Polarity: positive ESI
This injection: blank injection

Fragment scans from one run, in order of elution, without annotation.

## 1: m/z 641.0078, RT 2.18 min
#mass/charge	RA %
252.879	46
285.950	48
378.957	94
414.949	50
475.058	54
512.489	100
512.751	60
535.998	48
602.013	73
603.018	60

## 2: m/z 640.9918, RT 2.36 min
#mass/charge	RA %
269.328	30
316.979	29
338.084	29
418.898	31
419.909	33
446.485	34
451.826	31
475.490	43
638.066	39
640.996	100

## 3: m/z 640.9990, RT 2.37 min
#mass/charge	RA %
169.974	36
231.989	33
416.072	29
422.041	32
482.070	37
485.418	44
506.934	29
602.026	63
622.033	51
640.998	100

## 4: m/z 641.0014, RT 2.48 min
#mass/charge	RA %
298.974	25
319.980	26
460.994	25
475.933	29
494.187	21
513.046	23
549.972	22
558.455	21
602.013	30
641.005	100

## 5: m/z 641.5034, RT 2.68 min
#mass/charge	RA %
210.956	55
212.916	45
304.059	45
312.950	50
351.026	52
371.980	58
399.111	42
528.141	47
602.016	100
638.883	48

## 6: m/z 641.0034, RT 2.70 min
#mass/charge	RA %
219.991	19
243.057	16
283.170	14
332.945	16
424.983	18
518.026	15
602.017	28
615.074	15
622.028	17
641.001	100

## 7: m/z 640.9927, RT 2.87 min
#mass/charge	RA %
259.083	68
268.064	91
284.024	88
405.109	65
426.498	85
444.977	82
489.464	91
503.589	97
602.023	100
610.795	74

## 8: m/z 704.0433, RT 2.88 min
#mass/charge	RA %
248.985	7
278.739	10
324.899	9
443.187	10
478.805	8
483.786	10
538.931	8
584.091	8
644.005	100
645.013	34

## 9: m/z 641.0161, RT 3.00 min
#mass/charge	RA %
178.959	54
258.959	47
277.937	54
289.947	47
311.013	51
313.950	58
357.132	54
536.844	51
622.005	65
641.007	100

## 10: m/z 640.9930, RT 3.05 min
#mass/charge	RA %
309.054	27
329.216	28
395.133	32
465.479	31
515.574	30
549.016	28
582.807	32
588.029	32
602.024	70
640.999	100

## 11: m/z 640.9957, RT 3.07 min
#mass/charge	RA %
167.070	22
173.048	23
173.993	28
193.007	26
228.976	28
330.953	23
518.998	27
553.955	33
602.019	37
640.990	100

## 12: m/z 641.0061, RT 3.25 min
#mass/charge	RA %
221.035	39
226.007	38
274.963	51
310.979	43
417.012	44
477.189	48
522.009	39
569.946	39
602.015	71
641.001	100

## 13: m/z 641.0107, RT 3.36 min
#mass/charge	RA %
86.096	63
346.963	79
373.957	89
387.044	84
428.861	71
453.990	68
487.034	68
552.921	89
582.027	100
602.025	71

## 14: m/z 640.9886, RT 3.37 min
#mass/charge	RA %
135.001	54
177.978	50
456.392	68
459.140	52
550.588	64
561.042	70
602.019	86
609.475	57
622.037	54
640.998	100

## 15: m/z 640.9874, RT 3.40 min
#mass/charge	RA %
129.053	34
186.986	30
201.985	38
305.116	34
321.164	31
367.041	38
435.989	34
454.529	38
524.113	34
602.033	100

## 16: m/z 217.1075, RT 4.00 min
#mass/charge	RA %
105.938	6
136.985	9
160.962	8
175.084	8
186.988	8
196.013	9
198.147	10
200.040	8
215.088	11
217.104	100

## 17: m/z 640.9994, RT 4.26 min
#mass/charge	RA %
338.385	57
342.173	29
349.051	28
351.959	28
490.049	38
544.490	38
602.049	64
618.968	42
637.564	46
641.008	100

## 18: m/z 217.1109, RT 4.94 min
#mass/charge	RA %
84.960	53
113.096	50
133.925	35
135.929	26
139.005	36
155.103	31
165.009	29
177.977	25
193.001	100
201.130	28

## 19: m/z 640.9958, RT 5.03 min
#mass/charge	RA %
172.903	100
222.133	67
427.997	72
553.631	77
555.237	67
560.094	77
585.425	67
587.754	79
603.224	91
640.993	74

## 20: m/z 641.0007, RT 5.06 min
#mass/charge	RA %
86.097	71
183.034	82
220.966	65
314.883	65
363.200	74
453.184	68
572.046	97
578.507	100
602.034	71
638.006	91

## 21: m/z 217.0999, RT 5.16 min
#mass/charge	RA %
84.088	5
163.995	10
175.074	10
180.059	8
183.016	6
193.004	11
199.110	6
204.000	15
217.103	100

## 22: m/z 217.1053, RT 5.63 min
#mass/charge	RA %
86.069	5
98.977	7
133.925	5
138.999	8
159.102	7
185.065	6
206.011	10
217.106	100

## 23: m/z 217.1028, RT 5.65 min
#mass/charge	RA %
128.988	7
133.929	5
151.054	8
163.126	7
172.129	7
174.985	5
175.093	8
193.005	5
193.093	7
217.104	100

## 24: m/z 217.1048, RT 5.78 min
#mass/charge	RA %
133.930	9
146.997	8
169.990	7
174.995	13
176.996	9
178.032	11
192.999	22
199.054	10
208.101	8
217.104	100

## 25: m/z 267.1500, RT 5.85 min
#mass/charge	RA %
109.101	62
184.052	60
203.137	69
209.118	100
245.943	65
251.204	74
254.968	59
260.200	74
265.106	84
265.147	59

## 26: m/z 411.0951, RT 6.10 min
#mass/charge	RA %
155.012	7
170.094	8
203.037	9
208.021	8
223.065	9
280.018	8
351.169	8
366.119	7
409.276	7
411.096	100

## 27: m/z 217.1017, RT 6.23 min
#mass/charge	RA %
84.956	8
91.054	7
133.928	14
152.968	8
155.108	7
158.989	7
165.003	7
174.054	8
177.016	10
217.104	100

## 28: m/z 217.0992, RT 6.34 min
#mass/charge	RA %
124.030	51
147.981	43
166.055	60
185.084	45
187.096	60
192.996	100
203.080	51
204.139	70
207.030	47

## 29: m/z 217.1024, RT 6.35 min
#mass/charge	RA %
132.889	8
167.081	8
177.007	8
177.078	6
192.994	8
193.026	7
197.087	9
211.060	7
215.125	9
217.104	100

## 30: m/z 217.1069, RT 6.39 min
#mass/charge	RA %
133.964	6
144.076	7
151.963	8
157.084	13
184.018	10
188.071	6
189.009	8
193.986	6
217.106	100

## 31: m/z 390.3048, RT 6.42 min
#mass/charge	RA %
116.071	10
159.026	11
165.010	9
192.013	13
204.073	10
229.929	10
291.948	10
354.742	15
375.089	11
390.308	100

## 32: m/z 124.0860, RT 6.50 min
#mass/charge	RA %
82.071	9
83.062	7
84.958	7
94.030	10
101.058	13
124.085	100

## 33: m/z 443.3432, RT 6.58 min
#mass/charge	RA %
107.047	60
130.053	64
196.962	60
198.941	64
225.075	57
228.955	50
352.880	40
371.222	43
408.981	40
425.346	100

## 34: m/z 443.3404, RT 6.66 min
#mass/charge	RA %
82.945	72
121.999	75
225.065	69
311.133	84
339.062	81
349.967	75
361.028	72
409.308	75
417.221	72
433.489	100

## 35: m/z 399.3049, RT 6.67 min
#mass/charge	RA %
83.083	7
115.962	11
237.027	7
248.955	9
270.045	7
326.986	7
356.997	7
368.007	8
379.314	7
399.304	100

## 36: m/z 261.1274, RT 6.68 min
#mass/charge	RA %
141.005	5
155.104	9
181.909	5
182.789	4
220.976	6
259.311	6
261.131	100

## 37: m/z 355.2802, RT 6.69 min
#mass/charge	RA %
75.032	6
101.041	16
134.999	7
149.134	7
153.087	6
240.234	9
293.280	7
331.304	22
353.349	9
355.282	100

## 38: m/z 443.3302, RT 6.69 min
#mass/charge	RA %
97.045	9
153.094	8
176.062	9
180.061	8
315.007	8
330.996	10
370.063	10
398.746	10
441.207	8
443.335	100

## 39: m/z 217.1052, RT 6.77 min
#mass/charge	RA %
116.982	5
125.014	9
149.079	7
176.952	5
196.108	7
217.105	100

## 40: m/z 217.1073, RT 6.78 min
#mass/charge	RA %
97.064	6
121.075	6
175.988	11
217.105	100

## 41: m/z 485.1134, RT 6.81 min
#mass/charge	RA %
209.029	7
219.040	5
223.070	6
223.097	4
283.048	7
301.068	5
310.319	6
358.068	5
420.753	4
485.114	100

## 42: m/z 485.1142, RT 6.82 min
#mass/charge	RA %
110.102	6
230.977	8
279.086	7
301.049	6
313.987	7
363.207	7
373.113	7
425.179	9
431.018	6
485.109	100

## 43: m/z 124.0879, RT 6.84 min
#mass/charge	RA %
116.974	8
124.088	100

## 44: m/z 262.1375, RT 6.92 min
#mass/charge	RA %
80.949	100
115.063	89
117.956	67
134.999	89
136.053	74
219.997	100

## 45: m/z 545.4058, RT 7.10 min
#mass/charge	RA %
127.148	7
260.948	7
313.205	8
379.996	8
381.332	7
425.227	9
444.453	12
535.284	8
543.481	10
545.404	100

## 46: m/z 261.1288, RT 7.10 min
#mass/charge	RA %
208.024	53
209.155	70
212.148	100
225.138	57
232.151	100
235.044	70
258.304	70

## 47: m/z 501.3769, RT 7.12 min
#mass/charge	RA %
123.056	9
183.125	10
196.049	8
207.122	15
249.045	8
309.175	8
339.222	8
346.150	10
437.190	8
501.381	100

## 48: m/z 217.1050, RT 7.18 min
#mass/charge	RA %
85.926	12
133.928	15
195.110	8
198.116	5
217.104	100

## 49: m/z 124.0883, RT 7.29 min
#mass/charge	RA %
100.948	6
114.964	5
124.087	100

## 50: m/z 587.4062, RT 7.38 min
#mass/charge	RA %
185.076	38
259.237	27
282.272	27
311.179	28
396.945	27
437.137	27
455.991	60
476.933	27
500.081	32
558.013	100

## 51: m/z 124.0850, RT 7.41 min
#mass/charge	RA %
83.066	7
116.973	5
124.087	100

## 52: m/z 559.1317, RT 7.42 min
#mass/charge	RA %
101.071	5
223.074	13
224.065	10
225.062	17
269.005	5
299.080	6
338.925	5
357.075	7
372.095	11
559.132	100

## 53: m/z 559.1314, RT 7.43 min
#mass/charge	RA %
91.058	3
223.064	2
227.031	3
301.055	4
356.060	2
371.103	4
372.105	4
373.100	6
374.104	4
559.133	100

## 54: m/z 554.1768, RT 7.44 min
#mass/charge	RA %
223.064	53
225.046	22
267.000	24
285.007	19
299.058	21
355.074	31
356.067	27
371.098	100
372.098	19
373.098	19

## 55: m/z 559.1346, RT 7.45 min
#mass/charge	RA %
164.091	2
210.120	3
210.998	3
223.056	4
288.058	2
359.695	2
371.112	4
373.099	8
523.997	3
559.130	100

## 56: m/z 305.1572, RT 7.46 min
#mass/charge	RA %
81.070	7
90.977	9
125.094	9
171.027	5
303.148	7
305.156	100

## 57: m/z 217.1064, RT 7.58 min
#mass/charge	RA %
135.092	7
151.935	4
217.104	100

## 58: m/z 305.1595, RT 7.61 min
#mass/charge	RA %
153.924	7
223.049	7
224.862	6
252.014	7
289.142	6
305.156	100

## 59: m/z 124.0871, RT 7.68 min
#mass/charge	RA %
84.059	12
124.087	100

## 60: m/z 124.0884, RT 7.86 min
#mass/charge	RA %
112.950	4
124.087	100

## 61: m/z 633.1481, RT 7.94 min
#mass/charge	RA %
97.064	10
175.133	10
223.154	14
243.945	10
267.112	12
373.103	19
447.148	10
631.464	10
631.565	26
633.147	100

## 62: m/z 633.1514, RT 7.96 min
#mass/charge	RA %
223.062	5
356.082	4
357.065	10
371.098	4
372.098	4
373.097	10
374.098	5
447.121	5
631.572	8
633.148	100

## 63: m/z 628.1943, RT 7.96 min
#mass/charge	RA %
223.062	57
266.999	27
281.052	31
285.010	40
299.059	49
355.070	93
356.066	26
371.100	100
372.103	42
373.098	26

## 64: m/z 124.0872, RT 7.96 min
#mass/charge	RA %
115.963	4
124.087	100

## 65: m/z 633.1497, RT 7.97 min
#mass/charge	RA %
209.018	3
224.064	4
225.039	5
356.069	4
357.063	6
371.099	4
372.109	4
373.097	8
631.580	6
633.151	100

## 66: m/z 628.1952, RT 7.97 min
#mass/charge	RA %
223.062	34
225.039	21
266.999	33
281.048	22
299.061	19
355.068	28
356.068	21
371.100	100
372.097	24
625.038	21

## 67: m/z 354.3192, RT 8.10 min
#mass/charge	RA %
75.025	26
77.005	24
95.020	42
131.089	28
179.067	28
313.291	47
313.319	34
331.310	100
350.318	26
354.323	72

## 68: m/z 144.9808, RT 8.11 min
#mass/charge	RA %
121.966	100
123.965	15
126.958	5
131.961	97
144.982	52

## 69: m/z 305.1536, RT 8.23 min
#mass/charge	RA %
149.931	12
237.120	4
248.074	4
262.838	4
280.236	4
303.108	3
305.156	100

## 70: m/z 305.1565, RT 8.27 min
#mass/charge	RA %
187.057	5
263.886	6
289.126	9
303.124	5
305.159	100

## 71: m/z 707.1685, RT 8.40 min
#mass/charge	RA %
223.095	11
286.012	16
356.073	18
357.058	10
373.097	29
391.106	11
447.121	17
501.077	11
704.617	13
707.168	100

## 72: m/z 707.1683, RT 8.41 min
#mass/charge	RA %
207.033	4
224.059	4
225.044	6
283.056	4
300.063	5
355.074	8
356.067	4
357.067	5
373.101	7
707.166	100

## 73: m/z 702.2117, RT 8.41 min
#mass/charge	RA %
207.030	62
223.062	79
225.042	61
267.010	41
299.066	79
355.069	68
371.105	100
372.103	57
430.097	40
446.122	54

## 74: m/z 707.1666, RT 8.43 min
#mass/charge	RA %
224.066	6
298.088	5
299.068	5
355.069	6
356.070	7
357.065	6
371.103	8
373.095	5
449.111	5
707.171	100

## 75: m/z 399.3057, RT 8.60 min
#mass/charge	RA %
115.961	12
117.961	7
148.963	9
227.940	8
247.128	8
261.101	6
346.997	10
347.992	10
376.961	6
399.309	100

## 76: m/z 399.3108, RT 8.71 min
#mass/charge	RA %
113.069	8
124.042	7
184.894	9
245.934	7
261.138	12
312.932	8
377.007	10
378.001	7
397.292	9
399.310	100

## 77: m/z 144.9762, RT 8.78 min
#mass/charge	RA %
103.063	5
104.035	5
116.968	3
121.966	100
123.964	14
131.930	3
131.961	80
132.959	5
133.960	4

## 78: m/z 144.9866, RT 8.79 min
#mass/charge	RA %
84.044	3
121.966	100
122.963	4
131.938	3
131.962	78
144.983	46

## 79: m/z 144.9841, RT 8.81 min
#mass/charge	RA %
103.954	9
116.951	3
121.966	100
123.964	3
131.958	44
132.967	4
133.945	3
144.982	49

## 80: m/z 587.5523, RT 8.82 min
#mass/charge	RA %
167.075	9
189.048	9
282.290	11
310.308	10
373.871	9
393.971	12
558.019	17
559.018	14
586.046	49
587.547	100

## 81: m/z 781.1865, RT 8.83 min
#mass/charge	RA %
221.082	10
225.057	16
298.088	9
299.064	11
357.063	10
359.030	10
371.111	15
431.091	12
504.110	10
781.188	100

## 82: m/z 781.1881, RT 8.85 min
#mass/charge	RA %
171.070	7
266.998	7
281.049	18
285.000	7
297.085	7
299.060	7
308.808	7
356.079	16
357.069	14
781.186	100

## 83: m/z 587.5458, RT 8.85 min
#mass/charge	RA %
147.113	5
171.949	5
177.023	4
197.073	4
214.137	5
221.028	6
349.973	6
413.992	5
558.015	12
587.553	100

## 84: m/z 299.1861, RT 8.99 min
#mass/charge	RA %
97.065	4
109.102	4
184.888	3
189.119	7
200.090	4
221.054	5
234.231	3
275.021	3
297.175	5
299.183	100

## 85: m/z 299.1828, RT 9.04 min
#mass/charge	RA %
100.070	6
145.054	7
184.885	5
250.102	6
253.178	8
276.263	7
281.135	6
283.175	9
284.183	7
299.184	100

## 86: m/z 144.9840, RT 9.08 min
#mass/charge	RA %
103.956	5
110.057	4
121.966	100
121.992	4
122.971	4
131.073	5
131.961	66
133.960	5
142.969	4
144.982	36

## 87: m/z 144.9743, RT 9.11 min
#mass/charge	RA %
88.076	4
121.965	100
123.966	14
128.064	4
131.962	96
133.958	9

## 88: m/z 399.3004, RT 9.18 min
#mass/charge	RA %
158.956	8
197.082	8
269.946	7
328.969	10
339.980	9
357.991	8
369.993	7
378.999	7
390.746	7
399.306	100

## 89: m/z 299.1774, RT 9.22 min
#mass/charge	RA %
83.081	8
123.081	5
181.166	5
195.146	12
254.189	9
282.812	6
299.180	100

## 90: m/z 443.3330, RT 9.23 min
#mass/charge	RA %
179.053	11
198.051	6
221.113	6
277.138	7
325.840	8
367.138	6
423.868	6
439.495	8
441.353	9
443.334	100

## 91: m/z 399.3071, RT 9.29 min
#mass/charge	RA %
115.963	12
131.082	7
190.902	6
206.975	6
237.103	6
303.039	7
378.005	8
397.289	17
397.336	8
399.309	100

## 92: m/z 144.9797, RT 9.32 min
#mass/charge	RA %
103.956	2
121.965	100
123.963	6
131.961	53
133.984	2
144.982	35

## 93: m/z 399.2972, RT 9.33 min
#mass/charge	RA %
131.077	63
164.982	51
183.090	73
198.085	51
227.927	51
355.219	69
374.009	51
397.191	55
397.285	100
397.320	59

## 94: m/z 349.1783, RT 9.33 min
#mass/charge	RA %
89.060	7
151.098	14
163.112	6
234.096	6
237.879	5
303.236	8
331.209	5
347.177	7
347.243	5
349.184	100

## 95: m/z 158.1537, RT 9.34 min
#mass/charge	RA %
90.976	7
99.043	7
115.964	7
158.152	100

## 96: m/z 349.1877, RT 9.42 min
#mass/charge	RA %
98.979	96
247.164	68
258.154	84
282.836	76
287.075	100
289.172	100
347.150	80
347.217	72
347.254	80

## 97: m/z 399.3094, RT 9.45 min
#mass/charge	RA %
247.932	10
294.937	9
295.986	8
311.157	8
367.999	9
369.005	8
378.001	11
397.158	8
397.295	16
399.310	100

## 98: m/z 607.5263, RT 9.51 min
#mass/charge	RA %
113.055	8
117.960	8
136.040	8
141.095	8
199.947	7
285.216	9
605.285	8
605.437	9
605.759	8
607.525	100

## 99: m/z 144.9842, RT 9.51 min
#mass/charge	RA %
86.061	3
98.060	3
103.958	3
114.954	3
121.967	100
123.964	7
131.962	62
133.957	3
134.946	3
144.982	31

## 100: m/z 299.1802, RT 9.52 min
#mass/charge	RA %
86.003	6
96.086	5
239.148	5
253.178	12
256.153	5
257.245	5
261.174	6
263.148	5
283.171	11
299.182	100

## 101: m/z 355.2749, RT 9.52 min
#mass/charge	RA %
110.107	9
149.059	6
160.013	9
164.065	10
188.905	7
208.068	7
217.126	6
313.060	6
353.213	7
355.278	100

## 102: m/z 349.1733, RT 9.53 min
#mass/charge	RA %
124.085	54
170.999	56
185.915	59
233.878	100
265.881	41
291.130	46
326.055	44
331.194	51
347.201	46
347.228	77

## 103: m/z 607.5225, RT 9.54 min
#mass/charge	RA %
135.086	9
253.845	9
265.269	7
307.292	8
325.329	13
438.289	8
439.198	9
462.098	8
605.429	9
607.529	100

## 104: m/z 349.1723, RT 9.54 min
#mass/charge	RA %
113.059	48
123.080	43
151.096	28
166.093	31
173.991	33
293.162	46
305.230	36
324.902	39
347.138	100
347.168	87

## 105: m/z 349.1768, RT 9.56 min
#mass/charge	RA %
151.095	77
203.079	66
233.113	49
237.119	74
289.101	60
347.141	63
347.169	100
347.201	69

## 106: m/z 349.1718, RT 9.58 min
#mass/charge	RA %
111.085	35
213.892	26
215.175	29
304.899	27
347.172	100

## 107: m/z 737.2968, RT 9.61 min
#mass/charge	RA %
115.076	8
252.193	8
398.198	8
417.332	7
569.287	8
569.381	100
570.384	54
571.397	14
611.401	8
735.726	8

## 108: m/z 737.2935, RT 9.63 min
#mass/charge	RA %
225.152	12
253.102	10
259.071	11
391.302	9
431.946	12
447.163	9
505.329	10
569.386	100
570.385	52
571.421	10

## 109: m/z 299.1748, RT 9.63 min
#mass/charge	RA %
109.063	32
229.871	53
240.058	32
243.121	40
253.181	100
258.063	30
261.068	33
297.169	63

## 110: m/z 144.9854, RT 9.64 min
#mass/charge	RA %
120.987	3
121.966	100
123.964	4
130.962	3
131.962	51
133.944	3
133.957	2
144.981	26

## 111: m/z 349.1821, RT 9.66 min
#mass/charge	RA %
91.057	5
138.057	6
193.071	4
231.097	5
273.964	4
294.079	4
303.118	4
327.005	5
331.183	5
349.184	100

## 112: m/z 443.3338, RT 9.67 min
#mass/charge	RA %
143.029	10
159.101	7
180.095	8
253.103	7
261.140	8
304.984	7
331.066	10
392.248	9
441.321	28
443.340	100

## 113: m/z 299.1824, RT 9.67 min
#mass/charge	RA %
192.080	7
216.173	7
279.164	5
299.182	100

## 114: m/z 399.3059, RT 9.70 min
#mass/charge	RA %
107.085	6
164.135	6
212.053	10
229.079	5
229.123	5
239.114	7
368.935	5
395.977	7
397.291	9
399.309	100

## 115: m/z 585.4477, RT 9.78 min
#mass/charge	RA %
85.066	6
184.964	6
246.956	6
369.801	7
385.099	6
395.203	8
475.990	11
529.382	7
558.026	12
585.449	100

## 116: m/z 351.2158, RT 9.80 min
#mass/charge	RA %
123.040	6
151.094	8
199.028	7
235.087	6
241.146	7
293.119	6
293.169	11
332.972	7
349.185	100
349.262	6

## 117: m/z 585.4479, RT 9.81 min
#mass/charge	RA %
173.086	2
250.863	2
342.989	2
527.975	2
529.388	5
558.036	2
577.867	2
582.292	2
583.306	2
585.449	100

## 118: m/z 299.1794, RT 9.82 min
#mass/charge	RA %
101.065	4
174.010	5
203.057	4
210.014	4
223.097	6
233.115	4
254.170	4
283.184	14
297.170	7
299.182	100
